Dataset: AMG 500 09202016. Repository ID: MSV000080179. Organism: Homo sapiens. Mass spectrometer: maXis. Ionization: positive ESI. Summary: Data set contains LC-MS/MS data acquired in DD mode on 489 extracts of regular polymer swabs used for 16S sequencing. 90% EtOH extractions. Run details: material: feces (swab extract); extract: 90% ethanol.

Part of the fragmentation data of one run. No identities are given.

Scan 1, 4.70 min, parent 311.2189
77.0376(10%)
83.0475(4%)
84.0794(12%)
85.0995(8%)
94.0681(12%)
107.0496(10%)
130.0469(9%)
141.0915(9%)
143.0518(8%)
167.0397(6%)
207.0462(10%)
235.0374(13%)
266.1827(6%)
277.2556(4%)
293.2163(7%)
294.2417(4%)
294.2913(11%)
297.2520(5%)
309.1246(13%)
311.2191(100%)

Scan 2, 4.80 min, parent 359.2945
79.0542(12%)
81.0698(35%)
93.0698(26%)
95.0847(42%)
107.0850(17%)
108.0905(11%)
109.1000(50%)
119.0839(18%)
121.1009(61%)
123.1159(17%)
135.1167(95%)
136.1201(11%)
145.1036(12%)
147.1178(18%)
149.1329(43%)
153.0942(11%)
161.1326(21%)
163.1465(34%)
167.1073(11%)
177.1660(27%)
181.1232(24%)
195.1387(15%)
203.1827(13%)
209.1541(18%)
213.1601(12%)
249.1822(19%)
323.2744(12%)
359.2959(100%)

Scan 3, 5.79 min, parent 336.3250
150.1232(9%)
152.1391(5%)
194.1237(5%)
195.1301(13%)
224.1756(94%)
225.1786(11%)
336.3244(100%)

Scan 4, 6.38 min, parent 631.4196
171.1392(9%)
199.1683(22%)
227.2005(10%)
629.4230(100%)
631.4200(48%)

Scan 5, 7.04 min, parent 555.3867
79.0535(1%)
81.0671(1%)
93.0690(1%)
133.0978(1%)
135.1115(2%)
136.0754(2%)
147.1143(2%)
163.1518(1%)
167.1730(1%)
175.1460(1%)
181.0985(1%)
182.1274(1%)
193.1920(2%)
195.0671(1%)
221.2252(2%)
227.1977(4%)
233.0454(1%)
265.2140(2%)
267.2072(1%)
312.2972(2%)
359.2866(2%)
453.2146(1%)
520.4993(1%)
539.4448(1%)
552.4105(2%)
552.4365(2%)
553.4337(2%)
555.3866(100%)

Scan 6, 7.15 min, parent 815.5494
81.0697(1%)
117.0886(1%)
156.1034(1%)
227.2001(7%)
228.2031(5%)
229.2080(1%)
256.2347(1%)
275.1104(1%)
319.1328(1%)
413.2497(1%)
425.2874(1%)
453.4403(1%)
457.2742(1%)
458.2909(1%)
501.3059(2%)
502.3120(1%)
531.3578(1%)
561.3317(1%)
589.3570(2%)
590.3686(1%)
615.3705(1%)
617.3934(1%)
811.5923(4%)
812.6057(3%)
815.5497(100%)

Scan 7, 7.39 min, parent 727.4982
227.1988(2%)
228.2041(3%)
264.2696(1%)
319.1317(2%)
369.2212(1%)
413.2482(2%)
414.2518(1%)
443.2903(1%)
457.2833(1%)
473.2740(2%)
501.3030(21%)
502.3062(6%)
503.3168(1%)
527.3181(1%)
529.3335(1%)
723.5346(1%)
724.5457(2%)
725.5142(1%)
727.4973(100%)

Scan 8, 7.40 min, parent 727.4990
87.0466(1%)
123.1162(1%)
199.1400(1%)
227.2002(3%)
228.2035(2%)
229.2063(1%)
311.2922(1%)
319.1383(2%)
413.2496(3%)
414.2554(1%)
427.4222(1%)
428.4345(1%)
443.3022(1%)
457.2827(1%)
473.2795(1%)
501.3046(14%)
502.3083(3%)
503.3049(1%)
527.3199(1%)
529.3326(1%)
723.5345(2%)
724.5457(2%)
725.5351(1%)
727.4977(100%)

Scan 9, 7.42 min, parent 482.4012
336.2289(3%)
435.3857(4%)
464.3901(50%)
465.3894(17%)
466.3988(2%)
482.3990(100%)

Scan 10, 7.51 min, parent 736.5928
117.0914(1%)
143.1074(7%)
199.1703(3%)
227.1994(34%)
228.2002(4%)
255.2316(5%)
311.2966(6%)
312.2978(3%)
357.2803(2%)
367.3554(2%)
733.5027(2%)
733.9855(2%)
736.5922(100%)

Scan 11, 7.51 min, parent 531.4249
171.1372(100%)
172.1408(11%)
199.1675(8%)
227.1983(11%)
255.2312(81%)
256.2357(11%)

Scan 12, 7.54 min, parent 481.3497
119.0706(2%)
310.2201(2%)
312.3038(2%)
336.2254(2%)
350.2851(2%)
435.3827(6%)
464.3872(44%)
465.3915(6%)
466.3946(3%)
481.3497(100%)

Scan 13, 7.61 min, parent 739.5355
117.0921(1%)
171.1381(3%)
172.1376(1%)
227.1978(1%)
309.2790(2%)
310.2829(1%)
311.2935(1%)
457.2783(1%)
595.4211(1%)
735.5764(1%)
736.5862(1%)
737.5884(1%)
739.5335(100%)

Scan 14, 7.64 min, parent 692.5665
117.0898(2%)
143.1065(5%)
180.1012(2%)
199.1640(1%)
227.2002(29%)
228.2046(4%)
255.2291(1%)
311.2954(2%)
313.2731(1%)
414.2997(5%)
415.3023(2%)
552.5375(4%)
564.4387(2%)
689.5195(2%)
689.9673(1%)
690.5197(3%)
692.5667(100%)

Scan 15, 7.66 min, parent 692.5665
76.0399(2%)
143.1074(3%)
171.1440(2%)
199.1697(4%)
227.1994(35%)
228.2042(5%)
255.2293(4%)
283.2606(2%)
311.2927(5%)
312.2977(2%)
313.2728(2%)
339.2697(2%)
357.2794(1%)
367.3513(2%)
414.2993(14%)
415.3024(6%)
534.5084(1%)
552.5338(8%)
553.5366(3%)
689.4642(3%)
689.5275(2%)
690.5394(2%)
692.5684(100%)

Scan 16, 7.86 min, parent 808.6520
171.1341(1%)
199.1698(2%)
200.1404(1%)
227.1997(15%)
228.2030(3%)
255.2322(17%)
256.2345(1%)
283.2637(2%)
284.2629(1%)
309.2814(1%)
334.1620(1%)
804.5587(1%)
806.6474(1%)
808.6513(100%)

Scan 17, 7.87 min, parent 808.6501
77.0644(1%)
81.0708(1%)
115.0753(1%)
150.0986(1%)
157.1079(1%)
171.1136(1%)
171.1375(3%)
188.1403(1%)
199.1659(7%)
200.1700(2%)
227.1993(17%)
228.2028(2%)
255.2320(15%)
256.2401(2%)
260.1641(1%)
281.2440(2%)
283.2596(7%)
284.2638(1%)
309.2827(2%)
311.2896(1%)
352.1766(2%)
353.1807(1%)
804.5363(3%)
805.5157(1%)
805.5739(1%)
806.5784(1%)
806.6385(3%)
808.6497(100%)

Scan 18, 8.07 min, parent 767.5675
83.0875(1%)
89.0585(1%)
107.0726(1%)
133.0824(1%)
199.1674(4%)
200.1725(1%)
227.1981(1%)
255.2302(1%)
262.2469(1%)
309.2778(3%)
310.2831(2%)
311.2950(2%)
312.3156(1%)
395.3916(3%)
486.3320(1%)
763.4703(1%)
763.6125(1%)
764.4238(1%)
764.6206(5%)
765.6234(3%)
767.5631(100%)

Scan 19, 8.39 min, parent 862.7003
117.0909(2%)
121.1067(1%)
127.0689(1%)
151.1513(1%)
175.1555(1%)
227.1997(21%)
228.2026(2%)
234.1799(1%)
241.2385(1%)
275.2805(1%)
283.2653(2%)
284.2650(1%)
297.2440(3%)
298.2412(1%)
309.2788(9%)
310.2781(2%)
311.2703(1%)
311.2972(4%)
335.2976(1%)
337.3108(1%)
428.4012(1%)
649.4689(1%)
858.6402(4%)
859.6423(2%)
862.6968(100%)

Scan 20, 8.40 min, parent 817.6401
227.2004(100%)
228.2031(14%)
309.2782(89%)
310.2819(20%)
813.6062(28%)
814.6094(25%)
815.6124(7%)

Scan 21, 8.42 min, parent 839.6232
107.0875(1%)
227.2002(8%)
228.2050(6%)
229.2108(1%)
283.2657(1%)
309.2783(5%)
310.2842(3%)
311.2960(1%)
557.3709(1%)
835.5917(1%)
835.6681(3%)
836.6707(4%)
837.6772(2%)
839.6226(100%)

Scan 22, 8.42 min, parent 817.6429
227.2003(100%)
228.2045(15%)
309.2772(81%)
310.2808(13%)
813.6061(33%)
814.6104(39%)
815.6098(10%)

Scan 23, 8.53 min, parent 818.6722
79.0615(1%)
95.0792(1%)
99.0429(1%)
103.0754(1%)
123.1151(1%)
176.1342(1%)
227.2004(23%)
228.2049(2%)
255.2328(1%)
262.2539(1%)
281.2436(1%)
282.2784(1%)
283.2653(2%)
284.2711(1%)
293.2798(1%)
309.2791(18%)
310.2905(3%)
311.3017(2%)
312.2989(3%)
355.0603(1%)
450.4425(2%)
474.4516(1%)
660.8633(1%)
681.9520(1%)
814.5908(2%)
815.5909(2%)
815.6441(2%)
818.6730(100%)

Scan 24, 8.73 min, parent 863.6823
227.1999(100%)
228.2052(13%)
255.2327(23%)
256.2345(5%)
283.2634(29%)
284.2677(5%)
311.2943(92%)
312.2968(21%)

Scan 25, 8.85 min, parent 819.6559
227.2002(100%)
228.2040(16%)
255.2318(64%)
256.2346(11%)
283.2632(62%)
284.2669(11%)
311.2945(98%)
312.2975(18%)

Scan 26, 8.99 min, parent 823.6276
227.1975(2%)
255.2317(5%)
256.2335(3%)
309.2784(2%)
310.2823(3%)
311.2928(3%)
819.6822(2%)
820.6842(18%)
821.6892(8%)
823.6263(100%)

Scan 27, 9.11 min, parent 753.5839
255.2320(1%)
256.2351(1%)
283.2643(2%)
284.2676(1%)
753.5844(100%)

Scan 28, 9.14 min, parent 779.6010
227.1970(2%)
255.2325(4%)
256.2354(2%)
283.2597(2%)
309.2719(1%)
311.2925(2%)
312.2983(1%)
776.6600(22%)
777.6657(10%)
779.6019(100%)

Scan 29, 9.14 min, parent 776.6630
227.1996(10%)
255.2314(54%)
256.2354(16%)
283.2653(10%)
309.2778(41%)
310.2804(7%)
311.2946(8%)
497.3440(3%)
774.6456(24%)
776.6624(100%)

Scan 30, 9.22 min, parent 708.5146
251.0479(10%)
327.0798(34%)
328.0815(5%)
363.1767(4%)
383.1406(17%)
384.1445(5%)
439.2038(35%)
440.2060(13%)
495.2650(100%)
496.2707(26%)
497.2696(7%)
551.3293(19%)
552.3320(10%)
607.3888(15%)
608.3935(6%)
663.4538(82%)
664.4553(35%)
665.4763(7%)
708.5151(9%)

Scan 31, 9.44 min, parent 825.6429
133.1066(1%)
262.2567(1%)
283.2656(4%)
284.2713(1%)
309.2758(1%)
569.4064(1%)
589.1786(1%)
629.6128(1%)
646.6332(1%)
667.7253(1%)
694.4531(1%)
755.6362(1%)
783.2844(1%)
821.6868(1%)
822.6921(1%)
825.6434(100%)

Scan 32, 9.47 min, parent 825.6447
283.2649(4%)
284.2654(3%)
821.6956(1%)
822.7042(1%)
825.6450(100%)

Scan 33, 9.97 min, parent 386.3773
84.0893(7%)
95.0836(5%)
107.0872(11%)
111.1159(2%)
121.0894(6%)
125.0910(5%)
129.0676(6%)
131.0826(6%)
148.1198(6%)
161.1334(6%)
219.1751(5%)
274.1185(4%)
287.3305(5%)
338.1592(6%)
338.3333(14%)
386.3805(100%)

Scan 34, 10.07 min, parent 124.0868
83.0582(3%)
124.0866(100%)

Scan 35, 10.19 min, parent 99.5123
79.9976(5%)
87.0020(6%)
88.0031(20%)
89.9520(4%)
92.9442(7%)
96.0096(7%)
97.0100(100%)
98.0083(8%)

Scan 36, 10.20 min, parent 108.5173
87.0018(20%)
88.0053(17%)
96.0082(32%)
97.0128(74%)
98.9465(7%)
102.9511(9%)
103.9586(14%)
105.0151(42%)
106.0135(100%)
107.0150(38%)

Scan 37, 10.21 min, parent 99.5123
86.9664(4%)
87.0027(20%)
88.0051(15%)
90.9484(4%)
92.9451(5%)
96.0086(42%)
97.0102(100%)
98.0098(19%)

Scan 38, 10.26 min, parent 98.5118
78.0003(9%)
87.0039(80%)
87.0694(8%)
88.0036(5%)
95.0118(21%)
96.0091(100%)
97.0117(7%)

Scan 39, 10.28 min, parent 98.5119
87.0049(100%)
87.0897(10%)
88.0050(28%)
88.0203(9%)
92.9572(11%)
95.0104(8%)
96.0078(55%)
96.1196(9%)
97.0100(19%)

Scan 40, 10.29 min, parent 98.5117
74.9537(9%)
86.0075(21%)
87.0039(83%)
87.0663(5%)
88.9477(8%)
95.0096(8%)
95.0296(11%)
96.0081(100%)
97.0099(21%)

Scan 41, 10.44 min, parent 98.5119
74.9526(7%)
86.0108(9%)
87.0033(30%)
95.0093(26%)
96.0088(100%)

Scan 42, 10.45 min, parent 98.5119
77.9988(9%)
86.0077(26%)
87.0047(28%)
95.0121(4%)
96.0093(100%)

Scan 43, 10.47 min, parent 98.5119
74.9520(6%)
86.0081(17%)
87.0038(55%)
90.9506(6%)
95.0107(40%)
96.0092(100%)

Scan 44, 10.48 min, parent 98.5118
87.0035(54%)
95.0105(27%)
96.0088(100%)

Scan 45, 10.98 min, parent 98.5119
77.9972(6%)
87.0040(68%)
90.9470(13%)
95.0152(11%)
96.0094(100%)

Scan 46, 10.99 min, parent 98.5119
86.0077(40%)
87.0050(100%)
90.0109(8%)
90.9465(10%)
95.0111(19%)
96.0085(28%)
97.0081(17%)

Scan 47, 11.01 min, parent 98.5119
77.9974(8%)
86.0055(14%)
87.0042(100%)
90.9487(8%)
96.0098(87%)
97.0087(14%)

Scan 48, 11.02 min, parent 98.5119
77.9991(9%)
86.0067(17%)
87.0044(56%)
90.9480(7%)
95.0117(45%)
96.0090(100%)

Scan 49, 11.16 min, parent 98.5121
86.0067(13%)
87.0030(17%)
90.9476(11%)
95.9470(12%)
96.0102(100%)
96.0418(13%)

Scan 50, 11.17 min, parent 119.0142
77.9297(100%)
113.9653(97%)

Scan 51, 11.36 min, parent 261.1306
184.9258(10%)
188.0924(4%)
204.9479(8%)
226.9940(9%)
259.1162(25%)
261.1310(100%)
